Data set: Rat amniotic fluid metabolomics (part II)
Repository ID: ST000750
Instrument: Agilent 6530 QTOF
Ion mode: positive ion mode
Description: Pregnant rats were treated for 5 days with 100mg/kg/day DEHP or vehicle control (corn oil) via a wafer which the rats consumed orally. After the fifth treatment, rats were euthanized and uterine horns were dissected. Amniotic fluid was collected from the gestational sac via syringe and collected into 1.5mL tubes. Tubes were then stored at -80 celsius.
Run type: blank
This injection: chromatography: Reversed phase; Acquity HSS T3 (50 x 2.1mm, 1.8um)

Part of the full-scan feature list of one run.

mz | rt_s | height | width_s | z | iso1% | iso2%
631.277 | 1289 | 8.9e3 | 6 | 1 | 35 | -
605.237 | 1289 | 5.2e3 | 6 | 1 | 40 | -
613.266 | 1290 | 1.9e4 | 6 | 1 | 49 | 14
448.340 | 1290 | 1.3e4 | 3 | 1 | 35 | 11
583.754 | 1290 | 1.2e4 | 4 | 1 | 11 | -
581.240 | 1290 | 8.1e3 | 5 | 1 | 49 | -
667.274 | 1290 | 8.0e3 | 5 | 1 | 46 | 17
369.145 | 1290 | 7.9e3 | 6 | - | - | -
659.271 | 1290 | 7.1e3 | 5 | 1 | 47 | -
331.157 | 1290 | 4.1e3 | 3 | - | - | -
317.208 | 1290 | 2.0e4 | 7 | - | - | -
333.198 | 1290 | 8.7e3 | 3 | - | - | -
337.112 | 1290 | 6.3e3 | 9 | - | - | -
179.606 | 1290 | 4.9e3 | 3 | - | - | -
376.218 | 1290 | 4.1e3 | 4 | - | - | -
381.201 | 1290 | 3.6e3 | 3 | - | - | -
315.190 | 1291 | 1.1e4 | 4 | - | - | -
463.237 | 1292 | 4.5e3 | 4 | - | - | -
551.193 | 1292 | 1.1e4 | 3 | - | - | -
531.223 | 1292 | 6.2e3 | 6 | 1 | 28 | -
306.098 | 1292 | 4.9e3 | 7 | - | - | -
547.188 | 1292 | 3.7e3 | 2 | - | - | -
518.324 | 1293 | 1.5e4 | 7 | 1 | 38 | -
540.308 | 1293 | 1.1e4 | 3 | 1 | 31 | -
278.640 | 1293 | 8.9e3 | 7 | 2 | 32 | -
401.749 | 1293 | 4.2e3 | 4 | 2 | 59 | -
368.351 | 1293 | 3.6e3 | 3 | - | - | -
477.771 | 1293 | 5.1e3 | 3 | 2 | 69 | -
552.260 | 1294 | 2.1e4 | 4 | 1 | 33 | 11
957.591 | 1294 | 1.6e4 | 3 | 1 | 48 | 19
104.107 | 1294 | 1.4e4 | 4 | - | - | -
295.608 | 1294 | 1.3e4 | 5 | 2 | 29 | -
471.281 | 1294 | 1.2e4 | 4 | - | - | -
283.134 | 1294 | 1.2e4 | 3 | 2 | 29 | -
262.619 | 1294 | 1.1e4 | 4 | - | - | -
774.406 | 1294 | 8.2e3 | 3 | 1 | 38 | -
255.629 | 1294 | 7.9e3 | 4 | 2 | 26 | -
506.265 | 1294 | 7.8e3 | 4 | - | - | -
284.126 | 1294 | 7.4e3 | 3 | 2 | 23 | -
337.839 | 1294 | 7.1e3 | 2 | 3 | 44 | -
558.278 | 1294 | 6.7e3 | 4 | - | - | -
261.619 | 1294 | 6.3e3 | 4 | 2 | 36 | -
498.274 | 1294 | 6.1e3 | 4 | 2 | 61 | -
496.271 | 1294 | 5.6e3 | 2 | 2 | 59 | -
720.931 | 1294 | 5.1e3 | 3 | 2 | 70 | -
281.629 | 1294 | 4.6e3 | 4 | - | - | -
285.126 | 1294 | 4.6e3 | 5 | - | - | -
548.250 | 1294 | 8.5e3 | 4 | - | - | -
263.618 | 1294 | 4.8e3 | 4 | - | - | -
282.617 | 1294 | 4.1e3 | 4 | - | - | -
550.249 | 1294 | 3.9e3 | 3 | - | - | -
282.135 | 1294 | 3.6e3 | 4 | - | - | -
472.278 | 1295 | 5.5e3 | 4 | 1 | 36 | -
416.315 | 1295 | 7.7e3 | 4 | - | - | -
456.309 | 1295 | 4.4e3 | 3 | - | - | -
140.962 | 1296 | 4.2e3 | 46 | - | - | -
360.291 | 1296 | 3.9e3 | 4 | - | - | -
564.307 | 1296 | 2.5e4 | 3 | 1 | 30 | 8
290.639 | 1296 | 1.9e4 | 3 | 2 | 36 | -
467.277 | 1296 | 1.2e4 | 4 | - | - | -
540.310 | 1296 | 9.5e3 | 4 | - | - | -
445.298 | 1296 | 7.4e3 | 5 | 1 | 30 | -
449.777 | 1296 | 5.7e3 | 3 | - | - | -
409.747 | 1296 | 3.8e3 | 6 | 2 | 54 | -
341.210 | 1297 | 1.2e4 | 4 | 1 | 25 | -
317.209 | 1297 | 9.4e3 | 4 | - | - | -
255.231 | 1297 | 5.5e3 | 4 | - | - | -
339.256 | 1297 | 4.5e3 | 3 | - | - | -
297.237 | 1297 | 4.2e3 | 6 | - | - | -
295.225 | 1297 | 2.8e4 | 4 | 1 | 25 | -
477.258 | 1297 | 1.3e4 | 3 | 1 | 35 | -
431.253 | 1297 | 7.6e3 | 4 | 1 | 29 | -
322.269 | 1297 | 7.5e3 | 5 | - | - | -
397.239 | 1297 | 5.1e3 | 3 | - | - | -
277.216 | 1298 | 1.4e4 | 4 | 1 | 17 | -
352.196 | 1298 | 7.8e3 | 3 | - | - | -
359.203 | 1298 | 7.8e3 | 4 | - | - | -
323.255 | 1298 | 6.8e3 | 5 | - | - | -
369.160 | 1298 | 6.0e3 | 3 | - | - | -
313.237 | 1298 | 5.7e3 | 4 | 1 | 28 | -
476.371 | 1298 | 5.3e3 | 3 | - | - | -
176.097 | 1298 | 4.8e3 | 4 | - | - | -
502.297 | 1298 | 3.5e3 | 2 | - | - | -
293.210 | 1298 | 8.5e3 | 5 | - | - | -
500.280 | 1299 | 7.3e3 | 4 | - | - | -
422.754 | 1299 | 3.9e3 | 3 | - | - | -
365.225 | 1299 | 4.1e3 | 6 | - | - | -
551.194 | 1300 | 2.0e4 | 4 | 1 | 34 | -
263.134 | 1300 | 1.3e4 | 3 | - | - | -
304.158 | 1300 | 4.8e3 | 4 | - | - | -
225.184 | 1300 | 3.9e3 | 4 | - | - | -
315.194 | 1300 | 1.0e4 | 4 | 1 | 24 | -
452.373 | 1300 | 8.2e3 | 3 | - | - | -
337.107 | 1300 | 6.0e3 | 8 | - | - | -
529.211 | 1300 | 5.6e3 | 3 | - | - | -
351.248 | 1301 | 4.5e3 | 3 | - | - | -
144.981 | 1301 | 3.8e3 | 72 | - | - | -
429.295 | 1302 | 6.1e3 | 4 | - | - | -
397.305 | 1302 | 5.0e3 | 3 | - | - | -
249.184 | 1302 | 4.5e3 | 7 | - | - | -
183.602 | 1302 | 2.2e4 | 4 | 2 | 24 | -
215.059 | 1302 | 1.9e4 | 4 | - | - | -
256.086 | 1302 | 1.9e4 | 4 | - | - | -
304.246 | 1302 | 1.8e4 | 4 | - | - | -
332.280 | 1302 | 1.1e4 | 4 | - | - | -
204.114 | 1302 | 9.9e3 | 4 | 2 | 28 | -
306.199 | 1302 | 9.7e3 | 2 | 2 | 35 | -
318.264 | 1302 | 9.0e3 | 4 | - | - | -
511.324 | 1302 | 5.5e3 | 4 | 1 | 51 | -
236.641 | 1303 | 1.9e4 | 3 | 2 | 33 | -
287.221 | 1303 | 1.9e4 | 4 | 1 | 18 | -
69.070 | 1303 | 1.4e4 | 4 | - | - | -
297.242 | 1303 | 1.2e4 | 4 | - | - | -
325.180 | 1303 | 1.0e4 | 3 | - | - | -
227.636 | 1303 | 1.0e4 | 3 | 2 | 32 | -
484.321 | 1303 | 8.8e3 | 4 | - | - | -
389.153 | 1303 | 8.2e3 | 3 | - | - | -
168.099 | 1303 | 5.2e3 | 4 | - | - | -
359.735 | 1303 | 4.3e3 | 3 | - | - | -
431.250 | 1303 | 2.1e4 | 3 | 1 | 28 | -
412.274 | 1303 | 6.4e3 | 3 | - | - | -
421.746 | 1303 | 5.9e3 | 3 | - | - | -
807.574 | 1303 | 5.6e3 | 2 | 1 | 57 | -
375.285 | 1303 | 5.4e3 | 2 | - | - | -
292.159 | 1303 | 3.9e3 | 6 | - | - | -
474.786 | 1304 | 8.6e3 | 3 | - | - | -
369.384 | 1304 | 5.4e3 | 4 | - | - | -
410.329 | 1304 | 5.0e3 | 3 | - | - | -
287.628 | 1304 | 4.3e3 | 6 | - | - | -
602.279 | 1304 | 3.6e3 | 6 | - | - | -
631.421 | 1304 | 6.4e3 | 4 | 1 | 46 | -
537.301 | 1304 | 5.7e3 | 3 | 2 | 57 | -
316.214 | 1304 | 4.6e3 | 3 | - | - | -
438.306 | 1304 | 3.8e3 | 4 | - | - | -
486.785 | 1305 | 5.4e3 | 3 | - | - | -
477.315 | 1305 | 2.5e4 | 4 | 1 | 32 | 15
455.323 | 1305 | 1.5e4 | 4 | 1 | 31 | 18
327.232 | 1305 | 1.1e4 | 10 | 1 | 29 | -
140.583 | 1305 | 1.1e4 | 4 | - | - | -
299.626 | 1305 | 8.4e3 | 4 | - | - | -
247.147 | 1305 | 7.6e3 | 5 | 2 | 40 | -
365.214 | 1305 | 6.0e3 | 4 | - | - | -
296.133 | 1305 | 5.9e3 | 4 | - | - | -
450.756 | 1305 | 5.3e3 | 3 | 1 | 25 | -
583.259 | 1305 | 5.0e3 | 6 | - | - | -
487.302 | 1305 | 4.4e3 | 7 | - | - | -
437.321 | 1305 | 4.3e3 | 4 | - | - | -
439.763 | 1305 | 4.2e3 | 5 | - | - | -
451.270 | 1305 | 4.0e3 | 2 | - | - | -
438.758 | 1305 | 4.0e3 | 10 | - | - | -
285.139 | 1306 | 2.2e4 | 4 | - | - | -
439.309 | 1306 | 1.9e4 | 3 | - | - | -
327.151 | 1306 | 1.5e4 | 4 | 1 | 22 | -
476.278 | 1306 | 1.5e4 | 4 | - | - | -
298.136 | 1306 | 1.2e4 | 4 | 1 | 34 | -
561.298 | 1306 | 1.2e4 | 3 | 2 | 64 | -
549.299 | 1306 | 1.1e4 | 3 | 2 | 61 | -
409.703 | 1306 | 7.3e3 | 2 | - | - | -
161.097 | 1306 | 7.1e3 | 3 | - | - | -
326.166 | 1306 | 7.0e3 | 3 | - | - | -
300.128 | 1306 | 6.7e3 | 5 | - | - | -
257.618 | 1306 | 6.0e3 | 4 | 2 | 26 | -
626.280 | 1306 | 5.4e3 | 4 | 1 | 33 | -
480.320 | 1306 | 5.0e3 | 2 | - | - | -
307.121 | 1306 | 4.5e3 | 3 | - | - | -
296.208 | 1306 | 4.4e3 | 4 | - | - | -
397.701 | 1306 | 3.9e3 | 4 | 2 | 53 | -
300.624 | 1306 | 3.8e3 | 4 | - | - | -
616.247 | 1306 | 3.7e3 | 3 | - | - | -
780.447 | 1306 | 3.7e3 | 3 | - | - | -
473.253 | 1306 | 2.4e4 | 4 | 1 | 28 | -
400.378 | 1306 | 1.0e4 | 4 | 1 | 38 | -
515.769 | 1306 | 9.3e3 | 3 | - | - | -
689.393 | 1306 | 5.7e3 | 3 | 1 | 58 | -
240.133 | 1306 | 5.5e3 | 5 | - | - | -
271.159 | 1306 | 5.3e3 | 4 | - | - | -
286.136 | 1306 | 4.7e3 | 5 | - | - | -
503.768 | 1306 | 4.6e3 | 3 | 1 | 27 | -
394.327 | 1306 | 4.5e3 | 2 | - | - | -
506.325 | 1306 | 4.1e3 | 5 | - | - | -
528.297 | 1306 | 3.9e3 | 5 | - | - | -
298.627 | 1306 | 3.6e3 | 4 | - | - | -
265.625 | 1307 | 1.1e4 | 4 | 2 | 34 | -
257.226 | 1307 | 1.0e4 | 4 | 1 | 22 | -
535.224 | 1307 | 7.2e3 | 3 | - | - | -
307.232 | 1307 | 5.6e3 | 3 | - | - | -
500.278 | 1307 | 2.1e4 | 3 | - | - | -
512.335 | 1307 | 1.3e4 | 4 | 1 | 39 | -
534.315 | 1307 | 1.2e4 | 3 | 1 | 42 | -
269.616 | 1307 | 1.0e4 | 4 | - | - | -
323.251 | 1307 | 8.0e3 | 10 | - | - | -
501.290 | 1307 | 7.4e3 | 3 | - | - | -
503.335 | 1307 | 5.5e3 | 11 | - | - | -
459.239 | 1307 | 4.0e3 | 6 | - | - | -
230.120 | 1307 | 3.9e3 | 7 | - | - | -
505.330 | 1308 | 9.5e3 | 5 | - | - | -
373.236 | 1308 | 4.6e3 | 15 | - | - | -
286.238 | 1308 | 4.6e3 | 3 | - | - | -
504.306 | 1308 | 2.8e4 | 3 | - | - | -
260.639 | 1308 | 2.0e4 | 3 | - | - | -
